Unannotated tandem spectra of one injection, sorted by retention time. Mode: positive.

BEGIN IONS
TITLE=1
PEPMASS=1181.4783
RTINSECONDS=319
183.149 28
211.144 37
226.119 100
268.168 33
323.174 34
367.233 25
436.255 45
453.247 24
511.289 23
911.500 31
END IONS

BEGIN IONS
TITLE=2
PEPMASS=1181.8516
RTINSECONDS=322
169.098 25
183.148 41
198.124 24
211.146 41
226.118 100
268.165 39
340.163 27
410.241 25
436.256 42
453.248 26
END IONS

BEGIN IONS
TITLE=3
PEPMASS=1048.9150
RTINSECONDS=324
183.151 34
198.123 28
211.144 83
226.118 100
227.121 32
268.169 27
323.169 40
354.181 37
410.241 27
549.341 27
END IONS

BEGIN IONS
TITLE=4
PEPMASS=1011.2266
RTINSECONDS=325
169.133 16
183.151 45
211.143 30
226.118 100
282.181 26
323.168 29
340.161 17
354.169 20
436.255 25
550.337 17
END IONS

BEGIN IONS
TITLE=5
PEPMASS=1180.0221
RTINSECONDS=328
183.151 35
211.144 52
226.121 100
323.170 26
410.243 34
436.254 47
453.254 25
624.369 42
911.486 23
1143.645 25
END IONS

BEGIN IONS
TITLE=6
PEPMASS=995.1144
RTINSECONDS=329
115.086 21
183.150 34
198.126 29
211.144 38
226.122 100
309.155 20
323.172 22
340.158 19
410.238 26
511.287 20
END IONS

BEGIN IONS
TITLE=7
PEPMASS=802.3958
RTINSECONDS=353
149.137 5
220.037 26
250.047 8
268.056 5
286.078 4
337.273 100
338.276 19
339.278 4
435.185 5
556.309 5
END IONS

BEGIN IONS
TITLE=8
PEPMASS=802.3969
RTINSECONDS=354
91.065 7
152.069 9
175.153 7
220.040 17
223.167 7
308.367 9
337.274 100
338.274 30
339.212 9
448.126 9
END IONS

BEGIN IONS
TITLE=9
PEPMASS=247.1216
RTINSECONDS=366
107.018 7
123.082 8
151.027 7
173.050 7
195.119 11
211.104 14
212.097 9
229.117 29
230.110 7
247.122 100
END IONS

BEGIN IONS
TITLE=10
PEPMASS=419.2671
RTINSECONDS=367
211.099 10
229.111 19
247.122 58
248.123 6
265.132 100
266.135 8
283.142 10
END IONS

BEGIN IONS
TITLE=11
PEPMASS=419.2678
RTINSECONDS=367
211.100 10
229.110 18
247.121 55
248.124 5
265.132 100
266.136 16
283.141 13
END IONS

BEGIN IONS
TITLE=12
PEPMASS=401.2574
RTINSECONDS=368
211.101 19
229.112 20
230.114 4
247.122 56
248.127 5
249.156 8
265.132 100
266.138 13
283.143 17
385.275 4
END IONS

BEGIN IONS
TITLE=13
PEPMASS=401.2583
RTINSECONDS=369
211.100 13
229.113 25
247.121 58
248.133 5
249.157 8
250.164 4
265.132 100
266.135 10
283.146 6
309.169 6
END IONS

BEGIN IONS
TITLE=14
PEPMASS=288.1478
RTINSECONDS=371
112.971 7
119.088 6
155.075 6
167.142 9
229.113 26
247.123 63
265.132 100
266.141 15
267.138 6
283.141 9
END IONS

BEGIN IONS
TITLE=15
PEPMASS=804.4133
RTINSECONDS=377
152.070 33
339.289 100
340.295 19
540.308 20
558.318 72
559.324 30
560.325 12
588.331 22
606.336 13
768.383 13
END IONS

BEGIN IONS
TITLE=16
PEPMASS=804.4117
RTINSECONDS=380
152.070 13
220.034 12
339.289 97
340.299 11
445.077 8
540.308 16
558.322 100
559.323 16
570.314 10
588.322 12
END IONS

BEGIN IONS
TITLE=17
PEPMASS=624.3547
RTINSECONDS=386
257.142 5
275.152 23
293.164 9
313.167 9
331.178 14
349.191 6
477.987 6
540.007 11
558.018 5
622.029 100
END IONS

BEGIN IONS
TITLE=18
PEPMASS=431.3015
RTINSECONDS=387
131.002 41
149.013 33
167.022 79
203.111 57
223.049 100
275.154 74
293.165 35
294.194 35
331.179 65
349.190 75
END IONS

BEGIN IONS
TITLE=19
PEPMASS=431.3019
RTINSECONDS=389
131.001 32
149.011 28
167.023 48
203.110 39
223.049 73
275.152 93
293.163 38
294.195 24
331.181 57
349.189 100
END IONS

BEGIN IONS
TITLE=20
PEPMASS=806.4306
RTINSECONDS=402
152.071 19
188.101 11
220.038 12
341.306 100
342.309 31
542.326 14
543.329 12
560.337 68
561.341 31
590.340 18
END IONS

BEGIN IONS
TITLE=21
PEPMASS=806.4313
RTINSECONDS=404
152.073 22
184.074 31
188.093 16
341.304 100
342.308 19
542.319 12
543.324 12
560.335 39
561.342 22
590.341 16
END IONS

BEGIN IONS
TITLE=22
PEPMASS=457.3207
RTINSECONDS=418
239.131 11
257.143 20
275.153 100
276.156 10
277.186 6
293.163 34
294.167 4
311.174 5
END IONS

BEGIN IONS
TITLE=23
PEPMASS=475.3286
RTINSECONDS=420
239.131 17
240.132 3
257.143 19
275.153 100
276.156 13
293.165 41
294.168 5
311.172 6
END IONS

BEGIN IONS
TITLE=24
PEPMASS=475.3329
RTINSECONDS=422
239.132 17
257.142 34
258.148 6
275.153 100
276.157 8
277.154 4
291.126 6
293.162 49
311.172 9
457.312 8
END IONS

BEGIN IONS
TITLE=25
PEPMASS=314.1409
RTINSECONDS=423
149.065 5
150.068 5
161.141 5
239.137 14
257.146 16
269.090 9
275.153 100
276.160 14
291.143 5
293.160 27
END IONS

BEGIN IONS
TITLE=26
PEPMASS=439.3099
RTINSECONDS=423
85.026 4
191.039 3
239.130 24
257.141 29
275.153 100
276.156 8
289.140 4
293.165 43
294.166 6
357.130 4
END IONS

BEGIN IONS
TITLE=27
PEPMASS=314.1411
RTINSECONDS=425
149.062 27
215.087 11
239.132 43
257.143 28
271.102 9
275.152 100
276.161 20
293.161 56
294.169 11
309.142 9
END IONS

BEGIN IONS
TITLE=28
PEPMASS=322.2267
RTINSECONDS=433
95.087 14
131.002 24
149.012 6
167.023 16
223.051 7
267.164 30
285.174 30
285.241 9
303.183 100
304.185 12
END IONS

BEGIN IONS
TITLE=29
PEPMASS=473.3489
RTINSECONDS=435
167.024 49
217.126 36
223.049 78
267.163 43
285.172 29
303.185 100
321.193 27
322.225 57
359.211 56
377.221 41
END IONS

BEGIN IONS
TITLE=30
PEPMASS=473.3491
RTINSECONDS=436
167.021 49
217.128 35
223.049 100
285.175 37
303.187 95
304.194 31
322.227 43
359.213 36
377.220 45
473.344 32
END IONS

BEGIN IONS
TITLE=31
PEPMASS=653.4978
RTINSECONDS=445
208.959 6
227.051 5
325.234 39
326.239 10
329.199 21
330.198 6
351.250 100
352.258 11
367.222 7
450.072 5
END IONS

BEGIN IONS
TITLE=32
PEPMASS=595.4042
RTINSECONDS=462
301.197 4
317.180 70
318.182 18
335.190 100
336.193 20
END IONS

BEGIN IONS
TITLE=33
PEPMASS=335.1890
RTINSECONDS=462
131.002 12
140.986 27
149.012 19
165.000 11
174.990 24
195.029 11
317.178 100
318.191 15
333.155 11
335.193 81
END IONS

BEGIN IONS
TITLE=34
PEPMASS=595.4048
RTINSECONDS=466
184.071 4
313.267 3
317.180 53
318.180 8
335.190 100
336.196 19
337.200 6
353.207 4
358.199 3
END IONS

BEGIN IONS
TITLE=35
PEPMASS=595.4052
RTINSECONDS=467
301.201 3
313.270 4
317.180 52
318.180 7
319.179 4
335.189 100
336.191 13
578.522 7
END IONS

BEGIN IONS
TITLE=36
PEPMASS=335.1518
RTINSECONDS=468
128.983 17
140.985 20
157.016 27
159.005 18
166.998 16
174.991 18
185.020 19
200.975 18
317.180 100
333.153 19
END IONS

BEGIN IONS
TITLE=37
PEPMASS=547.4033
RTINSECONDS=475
293.180 35
311.190 100
312.190 16
313.195 5
329.199 80
330.199 15
331.223 5
347.210 4
END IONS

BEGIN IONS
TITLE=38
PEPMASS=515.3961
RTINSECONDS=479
131.002 23
223.048 64
231.145 53
313.207 24
331.217 100
349.229 24
350.258 49
350.762 27
387.240 30
405.250 22
END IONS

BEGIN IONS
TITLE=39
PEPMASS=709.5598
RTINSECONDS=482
184.078 4
343.199 7
353.266 100
354.269 24
355.270 4
376.285 4
379.282 85
380.284 15
END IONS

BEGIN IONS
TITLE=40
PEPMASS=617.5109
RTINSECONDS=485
239.056 17
333.147 14
334.172 10
335.170 69
336.168 25
337.165 37
339.167 18
352.177 15
540.009 13
617.511 100
END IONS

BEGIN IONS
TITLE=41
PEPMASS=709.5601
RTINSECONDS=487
353.267 35
354.271 6
379.283 100
380.285 21
381.288 3
END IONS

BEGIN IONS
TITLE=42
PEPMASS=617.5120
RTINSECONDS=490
174.994 8
189.009 8
225.040 8
239.060 12
334.186 12
335.170 39
336.170 9
337.167 15
339.164 20
617.510 100
END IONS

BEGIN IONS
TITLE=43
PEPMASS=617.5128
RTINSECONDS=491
185.010 15
334.167 18
335.168 58
336.163 15
337.168 42
339.165 15
339.284 19
352.173 20
539.999 16
617.512 100
END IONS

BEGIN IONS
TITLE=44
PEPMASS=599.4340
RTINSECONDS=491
319.196 27
337.206 100
337.254 3
338.210 20
339.213 4
355.216 12
END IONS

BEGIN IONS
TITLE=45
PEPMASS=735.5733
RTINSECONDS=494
184.074 100
185.077 9
379.281 49
380.284 11
END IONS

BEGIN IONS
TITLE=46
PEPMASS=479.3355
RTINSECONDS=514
169.968 6
195.099 19
209.871 10
215.895 6
218.062 5
229.214 9
285.241 14
286.249 5
364.175 7
479.337 100
END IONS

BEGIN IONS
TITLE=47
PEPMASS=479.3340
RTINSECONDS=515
153.995 13
155.986 7
195.099 15
234.966 6
268.961 6
285.248 15
286.247 12
299.058 6
322.001 7
479.336 100
END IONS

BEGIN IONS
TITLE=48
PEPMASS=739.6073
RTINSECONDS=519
184.073 38
185.077 9
313.270 9
381.299 100
382.303 25
491.408 7
599.504 40
600.510 6
601.510 7
603.521 6
END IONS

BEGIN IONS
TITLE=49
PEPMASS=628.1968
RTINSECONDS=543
223.066 86
225.049 39
281.051 25
285.010 45
299.062 58
301.065 24
355.071 100
356.071 37
359.027 46
371.099 23
END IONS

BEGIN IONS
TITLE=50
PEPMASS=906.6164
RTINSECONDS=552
188.093 12
220.041 15
263.234 7
304.076 10
305.980 40
322.020 9
603.539 100
604.539 40
605.546 14
741.620 8
END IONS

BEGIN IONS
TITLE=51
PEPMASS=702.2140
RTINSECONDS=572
184.073 94
223.063 36
225.044 25
285.010 25
299.063 54
355.072 100
356.072 31
359.030 32
371.099 18
429.087 25
END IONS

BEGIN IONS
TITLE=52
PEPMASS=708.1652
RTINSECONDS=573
184.074 100
223.065 9
225.062 14
283.053 10
285.017 8
302.055 10
342.023 12
356.088 8
363.026 9
708.167 42
END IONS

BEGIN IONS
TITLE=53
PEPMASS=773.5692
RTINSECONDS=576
115.077 19
117.093 9
184.072 100
233.174 9
367.269 16
389.304 9
621.422 10
631.565 21
632.566 13
633.581 15
END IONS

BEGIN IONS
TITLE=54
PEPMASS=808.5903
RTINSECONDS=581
175.090 7
184.073 100
207.996 15
292.220 7
506.334 7
594.248 6
625.509 12
626.531 7
627.547 7
749.517 9
END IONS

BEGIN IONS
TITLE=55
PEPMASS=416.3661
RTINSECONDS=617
122.073 6
150.068 26
151.076 100
152.083 7
163.111 9
164.085 6
177.090 6
191.107 26
205.121 10
416.362 15
END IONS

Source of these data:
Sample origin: Homo sapiens
MS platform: maXis
Study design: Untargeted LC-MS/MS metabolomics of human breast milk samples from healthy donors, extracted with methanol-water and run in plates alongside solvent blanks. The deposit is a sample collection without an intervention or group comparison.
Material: breast milk
Method: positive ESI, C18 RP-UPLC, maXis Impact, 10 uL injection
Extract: methanol-water (4:1)
Clinical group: healthy
